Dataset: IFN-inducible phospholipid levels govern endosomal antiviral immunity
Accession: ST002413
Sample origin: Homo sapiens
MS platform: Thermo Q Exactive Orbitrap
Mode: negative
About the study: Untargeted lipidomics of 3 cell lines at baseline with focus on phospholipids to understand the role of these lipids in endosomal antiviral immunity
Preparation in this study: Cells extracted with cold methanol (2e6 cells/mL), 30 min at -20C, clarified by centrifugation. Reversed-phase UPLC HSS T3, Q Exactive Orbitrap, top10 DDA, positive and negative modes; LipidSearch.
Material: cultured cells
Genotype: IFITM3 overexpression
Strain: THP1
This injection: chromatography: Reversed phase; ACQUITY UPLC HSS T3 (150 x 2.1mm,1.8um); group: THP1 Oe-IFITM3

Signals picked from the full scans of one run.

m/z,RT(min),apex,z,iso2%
830.5122,13.99,1.5e4,-,-
690.5105,14.01,5.1e4,1,-
980.5861,14.01,3.4e4,-,-
879.5248,14.01,2.8e4,1,-
994.5545,14.01,2.0e4,-,-
665.3581,14.01,1.6e4,-,-
268.1928,14.01,1.4e4,-,-
802.5073,14.04,3.4e4,-,-
928.5738,14.04,3.0e4,-,-
842.4689,14.04,2.5e4,-,-
896.6027,14.04,1.8e4,-,-
283.2119,14.04,1.7e4,-,-
970.5454,14.04,1.6e4,-,-
1082.7505,14.04,1.5e4,-,-
798.5302,14.06,7.7e4,-,-
695.5501,14.06,5.1e4,-,-
877.6665,14.08,4.4e4,-,-
865.6240,14.08,2.1e4,-,-
893.5358,14.08,2.0e4,-,-
755.4645,14.08,2.0e4,-,-
981.5895,14.08,1.8e4,-,-
760.3829,14.08,1.8e4,-,-
796.5970,14.08,1.4e4,-,-
826.5061,14.11,2.9e4,-,-
723.6286,14.11,2.0e4,-,-
853.6474,14.11,1.7e4,-,-
840.5193,14.11,1.6e4,-,-
878.5563,14.11,1.5e4,-,-
828.6159,14.13,7.6e4,1,-
801.5053,14.13,6.7e4,-,-
327.1134,14.13,5.6e4,-,-
929.5890,14.13,4.6e4,-,-
800.5015,14.13,3.6e4,-,-
298.9442,14.13,3.3e4,-,-
722.4563,14.13,2.8e4,-,-
786.5296,14.13,2.4e4,-,-
878.5159,14.13,2.4e4,-,-
519.1776,14.13,2.3e4,-,-
971.5588,14.13,2.3e4,-,-
215.0517,14.13,1.7e4,-,-
381.3751,14.15,8.1e4,-,-
774.5725,14.15,4.1e4,-,-
892.5325,14.15,3.7e4,-,-
663.5236,14.15,3.2e4,-,-
994.6015,14.15,2.0e4,-,-
673.3970,14.15,2.0e4,-,-
393.2858,14.15,1.8e4,-,-
760.6219,14.15,1.7e4,-,-
607.3662,14.15,1.6e4,-,-
878.6295,14.17,1.8e4,-,-
598.5192,14.20,7.6e4,-,-
168.9890,14.20,6.1e4,-,-
581.5288,14.20,5.3e4,-,-
211.0632,14.20,1.4e4,-,-
519.3926,14.20,1.2e4,-,-
212.9794,14.22,2.4e4,-,-
797.5119,14.22,2.1e4,-,-
270.2530,14.22,1.5e4,-,-
870.6265,14.24,7.8e4,-,-
1381.8635,14.24,4.3e4,1,33
1395.8795,14.24,4.1e4,1,-
341.1288,14.24,4.0e4,-,-
281.1077,14.24,3.8e4,-,-
1336.8603,14.24,3.2e4,-,-
895.6614,14.24,2.1e4,-,-
937.7066,14.24,1.8e4,-,-
169.0866,14.24,1.5e4,-,-
699.4418,14.24,1.4e4,-,-
861.5396,14.29,7.3e4,1,-
850.5611,14.29,3.7e4,1,-
818.6274,14.29,3.1e4,-,-
853.5389,14.29,2.7e4,-,-
233.9312,14.29,1.3e4,-,-
839.5590,14.31,6.4e4,1,-
871.6294,14.31,4.8e4,1,-
836.5427,14.31,3.5e4,-,-
1335.8571,14.31,3.5e4,-,-
698.4449,14.31,3.2e4,-,-
433.3369,14.31,2.8e4,-,-
900.5391,14.31,2.6e4,-,-
544.2823,14.31,1.8e4,-,-
270.2166,14.31,1.1e4,-,-
813.5446,14.34,7.9e4,1,-
1355.8474,14.34,4.2e4,1,-
834.5189,14.34,3.2e4,-,-
808.5081,14.34,2.9e4,-,-
926.5517,14.34,2.0e4,-,-
238.9488,14.34,1.9e4,-,-
409.2462,14.34,1.3e4,-,-
1105.9709,14.34,1.3e4,-,-
1369.8632,14.36,4.3e4,1,-
1309.8421,14.36,2.9e4,1,-
395.2676,14.36,1.6e4,-,-
920.5055,14.36,1.4e4,-,-
184.9609,14.36,1.2e4,-,-
882.5845,14.38,3.0e4,1,-
265.0122,14.38,1.4e4,-,-
857.5689,14.38,1.2e4,-,-
283.1386,14.41,1.2e4,-,-
680.6231,14.45,2.9e4,1,-
759.6195,14.45,2.9e4,-,-
704.5269,14.45,1.8e4,-,-
291.0088,14.45,1.3e4,-,-
358.9964,14.45,1.1e4,-,-
697.6132,14.48,5.7e4,1,-
694.6383,14.48,2.3e4,-,-
891.6830,14.48,2.2e4,-,-
800.6235,14.50,3.6e4,-,-
1132.7767,14.50,2.5e4,1,-
195.8553,14.50,1.6e4,-,-
466.3040,14.50,1.5e4,-,-
162.0192,14.50,1.0e4,-,-
203.0327,14.50,9.8e3,-,-
1178.7835,14.52,8.0e4,1,26
1192.7992,14.52,7.4e4,1,32
756.5574,14.52,5.0e4,1,-
835.5851,14.52,4.1e4,-,-
793.5376,14.52,1.6e4,-,-
815.5211,14.52,1.6e4,-,-
884.6409,14.52,1.5e4,-,-
619.4643,14.52,1.1e4,-,-
610.5443,14.55,6.3e4,-,-
624.5600,14.55,3.3e4,-,-
826.6407,14.55,1.7e4,-,-
1195.7697,14.55,1.5e4,-,-
896.6459,14.55,1.5e4,-,-
213.0160,14.55,1.3e4,-,-
159.9784,14.55,1.3e4,-,-
168.9481,14.55,1.2e4,-,-
339.2340,14.57,1.5e4,-,-
393.2972,14.57,1.5e4,-,-
888.5406,14.57,1.1e4,-,-
394.1764,14.59,2.3e4,-,-
245.8955,14.59,1.9e4,-,-
197.8523,14.59,1.9e4,-,-
519.1515,14.59,1.9e4,-,-
311.2969,14.59,1.7e4,-,-
379.2815,14.59,1.6e4,-,-
729.6392,14.59,1.5e4,-,-
758.5703,14.59,1.2e4,-,-
836.5881,14.62,2.4e4,-,-
293.1809,14.62,1.9e4,-,-
846.6622,14.62,1.7e4,-,-
864.5361,14.62,1.5e4,-,-
283.2120,14.62,1.3e4,-,-
238.9329,14.62,1.1e4,-,-
1152.7673,14.64,7.6e4,1,33
844.6545,14.64,2.8e4,-,-
894.6595,14.64,2.7e4,-,-
1106.7613,14.64,2.4e4,1,-
880.6474,14.64,2.1e4,1,-
875.7169,14.64,1.8e4,-,-
883.6273,14.64,1.4e4,-,-
942.7014,14.64,1.1e4,-,-
692.5429,14.64,1.1e4,-,-
1166.7836,14.66,8.3e4,1,24
379.1576,14.66,8.1e4,-,-
854.6321,14.66,4.0e4,1,-
172.8298,14.66,2.6e4,-,-
915.6921,14.66,1.3e4,-,-
1265.9877,14.66,1.2e4,-,-
866.6318,14.69,4.7e4,1,-
861.7025,14.69,3.0e4,-,-
1169.7533,14.69,1.9e4,1,-
785.5104,14.71,9.0e4,1,-
763.5278,14.71,6.5e4,1,-
758.4918,14.71,2.9e4,1,-
850.5225,14.71,2.2e4,1,-
519.3500,14.71,2.0e4,-,-
825.6208,14.71,1.5e4,-,-
937.6357,14.71,1.4e4,-,-
798.5103,14.71,1.3e4,-,-
211.1343,14.71,1.3e4,-,-
268.1930,14.71,1.1e4,-,-
843.6541,14.73,4.5e4,-,-
168.8359,14.73,3.3e4,-,-
1205.9637,14.73,1.5e4,-,-
877.5535,14.73,1.5e4,-,-
409.2464,14.73,1.4e4,-,-
237.9510,14.73,1.3e4,-,-
230.9867,14.73,9.8e3,-,-
365.1417,14.76,2.8e4,-,-
475.1772,14.76,2.1e4,-,-
871.5899,14.76,1.6e4,-,-
268.0693,14.76,1.6e4,-,-
607.3663,14.76,1.4e4,-,-
405.3055,14.76,1.2e4,-,-
212.9385,14.76,1.1e4,-,-
674.5158,14.78,2.1e4,-,-
159.1022,14.78,1.1e4,-,-
826.4747,14.78,1.0e4,-,-
811.5269,14.80,8.1e4,1,-
874.7136,14.80,5.5e4,-,-
201.9063,14.80,1.6e4,-,-
233.1553,14.80,1.4e4,-,-
383.1453,14.80,1.4e4,-,-
387.1163,14.80,1.1e4,-,-
236.0969,14.80,1.1e4,-,-
794.5367,14.83,8.8e4,-,-
920.7167,14.83,2.8e4,-,-
619.4641,14.83,1.1e4,-,-
448.1388,14.83,9.7e3,-,-
154.0504,14.83,9.4e3,-,-
808.5527,14.85,8.2e4,1,-
1030.7459,14.85,6.8e4,1,-
1016.7305,14.85,6.2e4,1,-
777.5937,14.85,4.6e4,-,-
876.6848,14.85,3.2e4,-,-
970.7237,14.85,3.0e4,1,-
876.5399,14.85,1.8e4,-,-
896.5056,14.85,1.2e4,-,-
941.6987,14.87,2.0e4,-,-
845.5735,14.87,1.1e4,-,-
1400.9741,14.90,2.7e4,-,-
238.8708,14.90,1.1e4,-,-
201.0256,14.90,1.1e4,-,-
776.5863,14.92,7.6e4,-,-
555.2226,14.92,2.3e4,-,-
371.1566,14.92,1.3e4,-,-
299.2603,14.94,1.2e4,-,-
403.3084,14.94,1.0e4,-,-
820.5528,14.97,3.3e4,-,-
879.6697,14.97,1.6e4,-,-
980.6838,14.97,1.5e4,-,-
1004.7306,14.99,7.8e4,1,-
990.7144,14.99,7.3e4,1,-
944.7079,14.99,4.2e4,-,-
834.5676,14.99,3.7e4,-,-
1007.7018,14.99,2.0e4,-,-
797.5955,14.99,1.4e4,-,-
161.9132,14.99,1.4e4,-,-
665.5392,15.01,7.9e4,1,-
653.5391,15.01,4.2e4,-,-
873.6465,15.01,2.9e4,-,-
804.5165,15.01,1.4e4,-,-
285.2721,15.01,1.3e4,-,-
639.5232,15.04,6.4e4,-,-
679.5545,15.04,4.1e4,-,-
782.5730,15.04,3.8e4,-,-
703.5463,15.04,3.5e4,-,-
815.5589,15.04,2.7e4,-,-
914.5162,15.04,1.7e4,-,-
404.1060,15.04,1.4e4,-,-
395.1313,15.04,1.0e4,-,-
168.0023,15.06,7.3e4,-,-
215.0101,15.06,4.7e4,-,-
875.6173,15.06,2.3e4,-,-
461.1622,15.06,1.9e4,-,-
265.0122,15.06,1.2e4,-,-
857.6767,15.06,1.2e4,-,-
570.3416,15.06,1.2e4,-,-
894.5494,15.08,4.1e4,1,-
828.5206,15.08,2.2e4,-,-
917.5865,15.08,1.8e4,-,-
824.5826,15.08,1.7e4,-,-
911.5394,15.08,1.6e4,-,-
874.6134,15.08,1.5e4,-,-
872.6431,15.11,5.8e4,-,-
771.5773,15.11,4.1e4,-,-
802.5191,15.11,3.5e4,1,-
1399.9711,15.11,2.9e4,-,-
718.5420,15.11,2.8e4,-,-
795.6002,15.11,2.0e4,-,-
842.5337,15.11,1.9e4,-,-
380.1610,15.11,1.9e4,-,-
889.5956,15.11,1.8e4,-,-
783.5746,15.11,1.4e4,-,-
870.6801,15.11,1.3e4,-,-
619.4648,15.11,1.1e4,-,-
908.5642,15.13,2.3e4,-,-
931.6018,15.13,1.8e4,1,-
875.5785,15.13,1.8e4,-,-
489.1926,15.13,1.4e4,-,-
1365.9808,15.13,1.3e4,-,-
162.0193,15.13,1.2e4,-,-
268.1929,15.13,1.1e4,-,-
407.1889,15.15,8.4e4,1,-
859.6298,15.15,6.0e4,-,-
1425.9872,15.15,5.5e4,1,47
421.2048,15.15,2.9e4,-,-
880.5338,15.15,2.0e4,1,-
982.6052,15.15,2.0e4,-,-
337.2375,15.15,1.8e4,-,-
706.5574,15.15,1.4e4,-,-
846.5933,15.15,1.4e4,-,-
211.1342,15.15,1.2e4,-,-
907.5040,15.15,9.7e3,-,-
872.6031,15.18,7.9e4,1,-
779.5800,15.18,6.2e4,-,-
855.6659,15.18,4.3e4,1,-
729.5628,15.18,3.6e4,-,-
821.6114,15.18,2.1e4,-,-
206.0072,15.18,1.8e4,-,-
409.4066,15.18,1.6e4,-,-
404.2689,15.18,1.5e4,-,-
405.3055,15.18,1.4e4,-,-
154.0505,15.18,1.3e4,-,-
1166.7828,15.18,1.2e4,-,-
403.3082,15.18,1.2e4,-,-
902.5569,15.18,1.2e4,-,-
453.3061,15.18,1.1e4,-,-
858.5872,15.20,4.9e4,1,-
1452.0033,15.20,4.7e4,-,-
778.6042,15.20,3.9e4,-,-
928.6311,15.20,3.5e4,1,-
898.6199,15.20,2.9e4,1,-
699.4812,15.20,2.0e4,1,-
940.5911,15.20,1.9e4,-,-
921.7178,15.20,1.6e4,-,-
796.5982,15.20,1.5e4,-,-
934.7325,15.20,1.5e4,-,-
877.5566,15.20,1.4e4,-,-
996.6172,15.20,1.4e4,-,-
772.5889,15.22,6.9e4,1,-
919.7142,15.22,3.9e4,-,-
869.6804,15.22,2.3e4,-,-
886.6190,15.22,2.1e4,1,-
730.5759,15.22,2.1e4,-,-
365.2687,15.22,2.1e4,-,-
506.3384,15.22,2.0e4,-,-
865.5924,15.22,1.8e4,1,-
519.1777,15.22,1.7e4,-,-
461.3344,15.22,1.6e4,-,-
409.2466,15.22,1.4e4,-,-
942.6449,15.22,1.4e4,-,-
393.2969,15.22,1.3e4,-,-
874.6569,15.25,4.9e4,1,-
189.0169,15.25,2.6e4,-,-
884.6034,15.25,2.2e4,-,-
740.5633,15.25,2.1e4,-,-
1454.0106,15.25,2.1e4,-,-
684.6100,15.25,2.0e4,-,-
940.6319,15.25,2.0e4,-,-
904.5813,15.25,1.7e4,-,-
930.5922,15.25,1.5e4,-,-
196.9945,15.25,1.3e4,-,-
1447.9674,15.25,1.3e4,-,-
694.6388,15.27,6.1e4,1,-
711.6289,15.27,5.9e4,1,-
919.6055,15.27,4.5e4,1,-
243.9539,15.27,4.3e4,-,-
708.6546,15.27,3.8e4,1,-
902.6084,15.27,2.4e4,1,-
844.4840,15.27,2.2e4,-,-
842.6309,15.27,2.0e4,-,-
720.6548,15.27,1.6e4,-,-
968.5859,15.27,1.4e4,-,-
203.0327,15.27,1.3e4,-,-
808.6201,15.29,4.2e4,-,-
535.3878,15.29,3.6e4,-,-
421.3011,15.29,3.6e4,-,-
184.9379,15.29,3.3e4,-,-
507.1491,15.29,1.4e4,-,-
161.8854,15.32,8.6e4,-,-
242.9675,15.32,7.8e4,-,-
160.9385,15.32,6.2e4,-,-
159.8847,15.32,6.1e4,-,-
176.9702,15.32,4.6e4,-,-
178.8882,15.32,3.2e4,-,-
160.8868,15.32,3.1e4,-,-
163.8882,15.32,3.0e4,-,-
258.9017,15.32,2.2e4,-,-
200.8591,15.34,5.3e4,-,-
834.5338,15.34,5.2e4,-,-
170.0458,15.34,4.2e4,-,-
187.0975,15.34,1.9e4,-,-
509.1497,15.34,1.9e4,-,-
506.1504,15.34,1.5e4,-,-
173.0818,15.34,1.3e4,-,-
156.9426,15.36,8.2e4,-,-
673.4846,15.36,7.3e4,1,-
256.8667,15.36,6.3e4,-,-
432.8079,15.36,5.2e4,-,-
774.5332,15.36,5.2e4,1,-
784.5176,15.36,5.1e4,1,-
189.0405,15.36,4.3e4,-,-
254.8662,15.36,4.3e4,-,-
301.9087,15.36,3.9e4,-,-
250.8681,15.36,3.8e4,-,-
429.8088,15.36,3.5e4,-,-
723.5005,15.36,3.5e4,-,-
430.8071,15.36,3.4e4,-,-
885.5539,15.36,3.4e4,1,-
758.5018,15.36,3.3e4,-,-
426.8102,15.36,3.1e4,-,-
431.8069,15.36,3.1e4,-,-
437.2693,15.36,2.7e4,-,-
275.8801,15.36,2.5e4,-,-
258.8691,15.36,2.4e4,-,-
255.8673,15.36,2.2e4,-,-
732.4857,15.36,2.2e4,-,-
725.5153,15.36,2.0e4,-,-
352.8340,15.36,1.9e4,-,-
671.4693,15.36,1.8e4,-,-
252.8664,15.36,1.8e4,-,-
246.8587,15.36,1.5e4,-,-
322.8402,15.36,1.0e4,-,-
176.8951,15.39,6.9e4,-,-
699.5008,15.39,4.9e4,1,-
197.9017,15.39,4.6e4,-,-
